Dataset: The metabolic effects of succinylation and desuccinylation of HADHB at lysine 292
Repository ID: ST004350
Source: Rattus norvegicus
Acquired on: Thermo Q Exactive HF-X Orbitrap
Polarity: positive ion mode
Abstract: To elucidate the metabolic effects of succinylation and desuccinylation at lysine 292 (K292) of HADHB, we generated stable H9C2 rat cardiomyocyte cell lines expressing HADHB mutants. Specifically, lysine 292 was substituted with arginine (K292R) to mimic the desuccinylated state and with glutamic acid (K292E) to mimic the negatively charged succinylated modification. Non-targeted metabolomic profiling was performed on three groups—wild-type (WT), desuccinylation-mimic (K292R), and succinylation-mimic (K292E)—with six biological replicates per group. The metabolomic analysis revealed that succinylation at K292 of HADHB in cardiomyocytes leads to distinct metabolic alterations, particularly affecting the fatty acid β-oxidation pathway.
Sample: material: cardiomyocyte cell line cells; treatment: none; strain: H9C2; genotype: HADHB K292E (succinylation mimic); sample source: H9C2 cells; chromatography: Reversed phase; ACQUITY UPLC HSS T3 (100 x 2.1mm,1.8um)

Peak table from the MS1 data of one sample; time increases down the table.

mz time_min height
256.2639 5.60 9.2e6
274.3014 5.60 6.3e6
79.5733 5.60 6.2e6
150.0912 5.60 5.0e6
79.5762 5.60 4.3e6
429.1888 5.60 2.4e6
759.9825 5.60 2.3e6
335.2787 5.60 1.5e6
297.1334 5.60 1.4e6
79.8245 5.60 1.3e6
323.1432 5.60 1.1e6
79.8268 5.60 1.0e6
201.1641 5.60 8.2e5
222.1694 5.61 9.2e6
233.1047 5.61 4.9e6
200.9962 5.61 4.5e6
129.0702 5.61 2.5e6
229.1329 5.61 2.1e6
268.9980 5.61 1.7e6
207.1740 5.61 1.6e6
656.7710 5.61 1.3e6
183.0102 5.61 1.3e6
233.1540 5.61 1.2e6
153.0913 5.61 9.9e5
243.1002 5.61 9.7e5
139.9878 5.63 5.9e6
158.9865 5.63 3.5e6
102.5359 5.63 3.4e6
141.9835 5.63 2.7e6
759.8365 5.63 2.3e6
91.5052 5.63 2.3e6
222.0553 5.63 2.2e6
115.9644 5.63 1.2e6
113.0170 5.64 4.6e6
112.5199 5.64 3.0e6
760.1294 5.64 2.8e6
179.1433 5.64 1.8e6
111.5189 5.64 1.7e6
133.0326 5.64 1.3e6
123.0496 5.64 1.1e6
